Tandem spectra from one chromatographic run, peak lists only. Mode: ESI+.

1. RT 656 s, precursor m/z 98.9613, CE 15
94.0311/1000 55.0069/427 60.9089/282 60.9036/261 91.8880/175 55.0551/172 69.9931/129 64.9372/78 74.9137/78 53.9493/73 70.8877/62 92.8642/59 53.9087/54 92.0260/51

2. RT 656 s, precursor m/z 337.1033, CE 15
319.1739/1000 337.1005/836 296.8850/821 164.8581/776 224.0423/567 217.0674/537 189.1590/507 127.1233/492 133.0541/491 184.1203/478 139.9998/463 285.2812/463 157.1025/448 255.8591/433 254.8560/328 247.1263/269 136.0375/224

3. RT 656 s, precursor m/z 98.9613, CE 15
92.3868/1000 82.7471/309

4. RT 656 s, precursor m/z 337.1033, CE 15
289.7942/1000 337.1072/215 194.1124/195 299.1184/167 330.1781/157 232.0846/122 269.3236/120 211.0620/97 319.8479/88 236.7574/80 133.1018/70 254.8360/70 164.8582/57 120.8709/55 129.0708/50 131.0855/47 135.1205/45 267.1628/43 150.1358/42 174.1875/40 97.9908/38

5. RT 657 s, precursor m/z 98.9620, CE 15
72.1068/1000 67.9967/948 69.0526/826 59.9397/705 55.0868/678 66.0614/565 53.9960/383 60.0710/208 70.9220/183 71.9890/174 72.0817/139 89.0492/130

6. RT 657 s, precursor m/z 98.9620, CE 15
59.0673/1000 65.5856/776

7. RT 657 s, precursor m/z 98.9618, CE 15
76.0511/1000 93.9016/614 53.9852/445 74.0047/344 76.8817/339 57.9647/289 89.0523/156 88.0420/119 50.9699/106 69.9627/104 51.9406/95 83.8709/83 51.0194/64 71.9556/64

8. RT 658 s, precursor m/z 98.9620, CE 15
86.8875/1000 55.9901/528 80.0068/514 64.0383/419 63.0094/285 92.9418/236 51.9032/197 83.9740/190 62.9202/151 85.0352/120 70.0760/102 80.9260/81 84.9749/53 79.8748/49

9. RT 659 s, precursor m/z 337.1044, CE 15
337.1048/1000 325.6894/304 177.8683/257 211.0987/233 118.9027/209 323.1430/209 185.0766/179 137.0928/173 210.9648/173 119.8683/167 231.0048/167 218.1279/167 212.8878/155 159.8733/149 77.0378/148 261.2571/137 112.9891/136 265.2430/119 126.9948/107 198.8849/101 297.8064/96 298.1103/90 225.0462/84

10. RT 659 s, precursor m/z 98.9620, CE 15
86.5372/1000 60.2645/626

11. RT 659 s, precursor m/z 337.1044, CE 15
269.7289/1000 337.1035/213 205.0941/84 278.8540/65 177.8858/63 214.8286/63 67.0561/61 319.3431/55 139.8653/53 185.0127/53 122.1008/53 168.8700/47 176.8637/45 318.1884/45 177.9919/41 221.1279/41 240.7934/39 251.1043/37 269.7523/33 169.8693/31 201.8475/31 269.7950/31

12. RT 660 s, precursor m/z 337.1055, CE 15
332.8300/1000 165.9838/802 165.1628/567 270.1133/473 337.1072/412 50.0390/294 253.0899/273 190.1317/235 236.8565/203 262.9662/195 195.0416/190 161.1743/187 50.9658/166 71.0567/158 137.8805/150 172.0376/147 177.0640/134 111.0121/118 82.9417/115 198.2058/115 190.9810/112 294.2522/112 259.1788/110 136.0788/107 260.0998/107 238.7833/104 147.1147/99 298.1289/96

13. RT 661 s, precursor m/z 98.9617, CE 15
61.1531/1000 80.7272/771

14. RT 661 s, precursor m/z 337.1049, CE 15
220.1440/1000 207.9487/941 159.8230/793 259.2431/649 72.0529/494 57.9938/472 221.9537/450 118.8381/443 252.3049/343 70.8908/314 111.8698/299 333.7043/273 133.1576/269 280.8549/266 195.0504/232 251.2895/229 88.0049/210 260.8455/210 88.0364/207 337.1017/202 258.0707/192 120.8846/188 139.9984/181 95.1123/177 136.8646/177 271.9373/166 125.8405/162 270.3297/162

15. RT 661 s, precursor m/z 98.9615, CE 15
96.4491/1000

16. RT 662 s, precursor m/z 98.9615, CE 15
54.0305/1000 81.6961/875

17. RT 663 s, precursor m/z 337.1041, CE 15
232.9026/1000 337.1087/125 269.1925/99 111.0460/49 147.0798/42 101.9693/41 166.0642/41 232.9655/34 153.0202/33 201.8674/33 163.1452/32 111.0414/31 109.1015/30 174.1312/30 150.9884/29 232.9247/29 161.1306/25 171.0811/25 251.0263/24 142.0512/22 122.8664/21

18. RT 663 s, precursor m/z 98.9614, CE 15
69.5692/1000

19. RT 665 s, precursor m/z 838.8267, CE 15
766.7538/1000 500.3015/855 665.0185/843 640.3779/819 701.3827/759 815.1181/759 808.9609/663 734.0517/651 377.1823/615 183.0632/603 714.4117/590 775.3983/542 497.2427/506 649.4788/506 243.1358/494 187.0868/470 609.0717/458 563.8632/434 587.9149/422 250.1233/398 824.3990/398 84.0808/374 341.9210/374 448.2142/374 545.3203/374 622.2522/362 300.1740/350 708.2445/350

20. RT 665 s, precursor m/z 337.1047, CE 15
129.0560/1000 79.0524/942 337.1085/618 297.1170/559 140.8623/530 81.0642/515 130.0710/484 121.8678/471 318.0634/471 192.8562/368 299.0591/353 180.9273/338 234.1304/338 257.8277/294 95.0865/279 128.0613/265 294.8830/265 145.1360/235 180.1650/235 122.9814/221 182.8711/206 237.0817/206

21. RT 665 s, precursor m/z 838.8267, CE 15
599.7974/1000 616.9822/896 227.1998/714 603.3836/660 457.1750/641 351.1940/623 353.0723/594 161.0887/575 330.1685/575 690.3775/547 510.7308/528 353.1463/519 768.5519/500 300.1158/490 87.0529/471 369.3548/453 643.9137/453 425.2323/424 585.8050/424 685.8964/424 827.4272/424 579.6190/415 629.8561/415 443.2253/406 463.8364/406 339.2027/377 768.2567/377 606.7274/368

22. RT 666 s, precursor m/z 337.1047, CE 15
275.1691/1000 170.0832/685 337.1028/685 277.2141/589 151.0415/479 138.9854/438 116.9873/395 135.1146/370 209.0980/315 296.9753/315 319.1754/315 176.0449/301 210.1010/288 218.8372/288 286.1161/288 303.3061/274 159.1197/272 122.8654/260 277.1010/260 128.0613/247 141.0724/247 167.8829/246 296.9428/233 207.9838/219 127.0370/205 155.8568/205 236.8260/192 278.0243/192

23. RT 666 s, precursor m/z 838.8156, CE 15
812.2509/1000 247.7818/477 293.3480/461 707.1073/408 507.4588/395 830.5352/386 85.8679/371 815.9742/371 834.0053/371 816.2211/367 269.0654/309 603.7932/307 515.7201/287 206.1660/280 219.0149/269 417.0070/265 765.7156/258 84.0625/232 832.7296/225 747.9415/214 91.9700/210 641.2831/207 277.1195/205 637.3228/194 629.6140/192 368.6531/188 592.4960/181 805.5873/181

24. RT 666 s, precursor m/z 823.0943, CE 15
751.2914/1000 752.3002/509 815.0226/413 679.2742/344 711.2599/337 765.6068/298 712.2586/262 506.1973/209 496.7868/181 362.2467/173 136.0763/170 760.4045/170 753.3111/162 680.4976/159 765.0198/153 232.1012/150 454.7389/145 616.3048/145 655.6429/142 384.0486/137 609.0715/137 437.4421/134 473.2782/134 586.0442/134 806.6981/131 589.8137/128 639.2524/128 680.2678/125

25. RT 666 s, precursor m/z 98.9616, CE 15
83.2728/1000 58.3424/684

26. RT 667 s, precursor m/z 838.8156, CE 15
504.3072/1000 709.5010/512 832.4444/401 313.8949/350 317.7960/296 732.6544/296 699.7387/239 520.0182/213 240.1608/210 682.2575/204 633.0783/191 226.0753/185 332.2106/185 191.1552/182 310.2154/182 194.0904/178 418.2299/178 596.9225/162 676.9759/162 812.5250/159 798.3951/150 458.2598/146 482.1002/143 201.1196/134 362.1847/134 625.3782/134 733.0124/134 240.1882/127

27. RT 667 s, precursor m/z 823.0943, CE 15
751.2918/1000 752.3030/241 798.6298/218 680.2787/151 772.8423/138 476.5710/130 679.2780/124 711.2664/119 679.2649/112 766.1270/111 753.3021/102 711.2512/101 820.4546/94 521.2090/90 658.2958/90 821.5694/90 173.0927/87 779.5867/87 120.0828/87 672.3694/77 136.0762/71 536.0313/71 692.2712/71 159.0873/68 384.2468/68 712.3770/68 506.1888/66 735.4374/66

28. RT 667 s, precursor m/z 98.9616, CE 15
69.4644/1000

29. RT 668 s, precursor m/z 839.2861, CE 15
839.2891/1000 547.8075/187 123.9589/165 754.3553/151 798.4973/144 424.2115/140 285.7896/123 799.5936/122 833.1341/119 240.9828/112 423.4838/89 739.2054/88 772.7825/86 655.3576/80 671.2590/80 780.1188/78 801.9623/78 811.6321/74 833.7632/74 262.0662/73 646.8223/69 197.8415/68 829.5832/67 517.1271/60 814.3834/60 835.6840/60 742.8080/59 828.6656/58

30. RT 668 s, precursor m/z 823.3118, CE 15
823.3151/1000 751.2902/265 753.2899/58 679.2720/39 791.9546/36 752.2894/34 113.0627/30 760.6317/28 711.2533/28 819.8027/27 638.5436/26 752.3078/26 788.4082/24 307.7375/21 718.9286/20 251.1131/20 502.3406/19 616.2646/19 136.1531/19 600.5790/18 452.2410/18 804.8676/18 335.1574/17 421.1569/17 639.2468/17 814.6287/16 313.1556/16 681.2749/16

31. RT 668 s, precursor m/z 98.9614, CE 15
50.2921/1000

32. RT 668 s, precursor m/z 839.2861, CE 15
839.2860/1000 312.1915/28 658.5729/27 713.8832/27 652.2697/26 341.3077/25 807.7659/25 835.5322/24 745.8601/23 544.2301/22 620.3264/21 187.0916/21 631.0106/21 525.1553/20 796.4078/20 765.3228/19 834.8531/19 822.0161/19 646.3329/18 780.0264/18 101.0404/17 338.1213/17 482.3215/17 674.8309/17 703.3600/17 195.0805/17 225.1280/17 835.6967/17

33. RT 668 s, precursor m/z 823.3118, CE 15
823.3135/1000 751.2885/139 752.2885/69 753.3044/62 113.0599/50 700.2859/44 679.2643/41 472.9214/37 785.2592/32 710.2322/29 686.2394/28 308.2093/27 747.9003/26 443.7071/25 700.1091/25 803.4605/22 70.0321/22 738.2812/21 200.1436/16 711.2679/16 597.5643/15 229.1218/15 519.2416/15 605.0706/14 809.3695/14 579.1934/14 506.1872/13 733.3483/13

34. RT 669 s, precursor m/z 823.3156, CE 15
823.3135/1000 717.1716/147 751.2919/127 137.1184/113 178.1676/98 476.9799/88 761.6628/85 176.1608/70 752.2993/66 323.7051/59 679.2775/59 355.1239/54 755.5900/54 477.2720/54 294.0373/51 237.0787/48 786.0795/47 816.6024/46 154.9077/43 585.3497/42 790.5165/42 666.2150/41 821.4396/40 679.1530/39 218.7620/38 113.0617/37 798.1052/36 229.7452/34

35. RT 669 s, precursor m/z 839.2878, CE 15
839.2874/1000 791.8640/81 809.9417/60 826.8931/49 723.3923/37 660.7243/37 693.3979/36 333.2013/34 667.4047/31 496.5385/30 648.3412/29 508.7625/29 471.7386/26 779.9269/26 659.9702/24 557.3893/24 607.1691/24 736.7617/23 201.1089/23 378.1487/23 376.0795/23 723.3716/23 770.2097/23 720.9086/22 475.2176/22 489.3595/21 776.4158/21 75.1037/21

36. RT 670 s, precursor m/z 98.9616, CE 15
74.1611/1000

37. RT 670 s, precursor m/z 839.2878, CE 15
839.2857/1000 823.7400/81 825.2983/78 704.6754/60 828.4397/55 738.4771/45 796.6356/41 626.8575/40 396.1511/31 132.0806/30 765.2742/29 712.3918/28 657.8409/27 287.6987/26 490.2465/26 588.9244/26 768.2852/26 799.4246/26 477.2002/25 724.1431/25 569.4507/25 509.3895/23 710.7452/23 712.1841/23 616.7067/23 105.0713/21 521.3656/21 767.2555/21

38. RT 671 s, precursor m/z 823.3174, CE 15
823.3129/1000 802.0197/136 784.4442/116 198.0874/112 752.2878/111 751.2983/108 815.1937/107 803.0274/104 799.5503/88 609.3198/87 608.3607/84 215.8539/78 578.4021/66 125.0955/66 327.2605/64 713.7837/61 317.3644/56 700.0143/54 785.2808/50 751.2818/50 711.2720/45 54.0305/43 124.1029/42 793.0084/40 352.0581/36 288.0788/34 489.6736/34 393.4165/33

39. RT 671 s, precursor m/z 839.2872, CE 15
839.2870/1000 706.3612/160 218.2570/151 466.2065/128 528.2925/67 130.0853/64 774.9542/62 481.2247/58 837.4139/58 800.3663/55 721.1346/55 768.0239/55 542.3426/53 825.4472/53 70.0662/52 227.2004/50 490.6541/50 136.0773/45 590.2845/43 723.1486/43 822.1837/42 826.9074/42 770.1429/39 832.3376/39 179.0798/38 596.3406/38 631.5418/38 647.1139/36

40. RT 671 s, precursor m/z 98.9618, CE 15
65.2476/1000 50.3619/681 97.0597/638 57.8125/352

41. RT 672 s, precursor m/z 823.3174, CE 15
823.3141/1000 751.2880/193 401.0522/110 359.2112/52 752.2912/49 817.4792/41 680.0474/40 331.0048/37 782.3704/36 378.8139/36 789.0873/34 711.2606/32 796.8705/32 519.3747/31 679.2716/30 782.4423/28 72.9075/27 532.2086/27 527.6071/27 717.6288/27 713.8994/26 756.3234/26 752.4392/26 692.2660/25 472.5795/24 726.5214/23 800.4047/23 610.0214/22

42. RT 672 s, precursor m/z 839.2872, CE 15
839.2877/1000 808.5053/100 414.2378/92 638.5416/69 670.0419/69 717.8130/62 411.8595/56 676.9903/54 478.2713/48 699.8787/47 777.8347/41 204.1187/36 470.2043/36 761.6583/35 814.7160/35 286.1407/34 581.7994/32 120.0807/31 339.7307/31 227.1999/31 646.6790/30 383.3517/29 514.6761/29 827.4644/29 831.1174/29 836.4568/28 618.2788/27 799.4106/27

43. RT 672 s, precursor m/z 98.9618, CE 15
56.8065/1000

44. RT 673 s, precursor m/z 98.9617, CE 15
53.0306/1000 61.9330/237 55.9267/126 78.9593/121 79.9306/111 58.0787/105 54.9027/88 87.1033/74 91.0928/72 61.9848/72 56.9697/62 75.0839/59 73.9586/46 53.0605/39 64.0311/36 77.0810/36

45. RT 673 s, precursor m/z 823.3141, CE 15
823.3136/1000 751.2971/253 260.8751/148 417.4537/95 640.2460/60 818.9529/57 475.1597/52 546.8668/47 591.1987/43 566.6381/41 197.1258/37 680.2706/37 712.2635/37 360.6763/35 750.1169/35 711.2634/35 253.1588/34 668.4243/34 244.0932/32 761.8438/32 813.6594/31 611.2385/29 709.1334/29 680.2856/29 551.5122/28 113.0602/28 533.2175/28 752.3060/27

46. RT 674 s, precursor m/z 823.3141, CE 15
823.3136/1000 481.0224/336 751.2900/321 742.2331/168 684.9005/129 669.3011/112 811.1328/88 819.4680/79 525.4590/78 717.0511/72 752.3147/69 250.9039/60 621.2901/58 732.7650/54 129.1031/50 166.1225/50 486.8416/49 510.7153/48 817.2977/48 679.2730/47 187.1446/47 714.1956/45 752.2863/44 745.6450/42 537.2192/40 559.3571/40 723.7388/40 120.0575/39

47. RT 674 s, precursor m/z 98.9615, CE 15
81.8770/1000 66.0029/505 78.9573/413 51.9103/275 55.9247/141 91.9817/75 92.1211/59 89.9700/49 88.9726/46

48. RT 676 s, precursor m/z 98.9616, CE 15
95.9261/1000 55.9924/620 88.0073/510 91.9649/510 77.9961/423 89.0024/375 94.0665/255 90.9695/216 76.0429/173 55.0251/154 93.0435/154 62.9609/106 73.8900/100 52.9433/87 59.9194/77 75.0888/67

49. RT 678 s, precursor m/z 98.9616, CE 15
73.5804/1000 63.2078/706

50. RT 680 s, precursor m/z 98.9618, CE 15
62.1673/1000 61.0044/912

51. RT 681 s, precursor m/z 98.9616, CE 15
65.9453/1000 72.0511/497 57.0225/185 89.8767/140 80.0321/66 69.0679/62 55.0738/59 83.0556/57 64.8992/43 81.0865/43 94.0630/43 88.9159/37 65.9782/29

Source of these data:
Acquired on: Waters SYNAPT G2-S
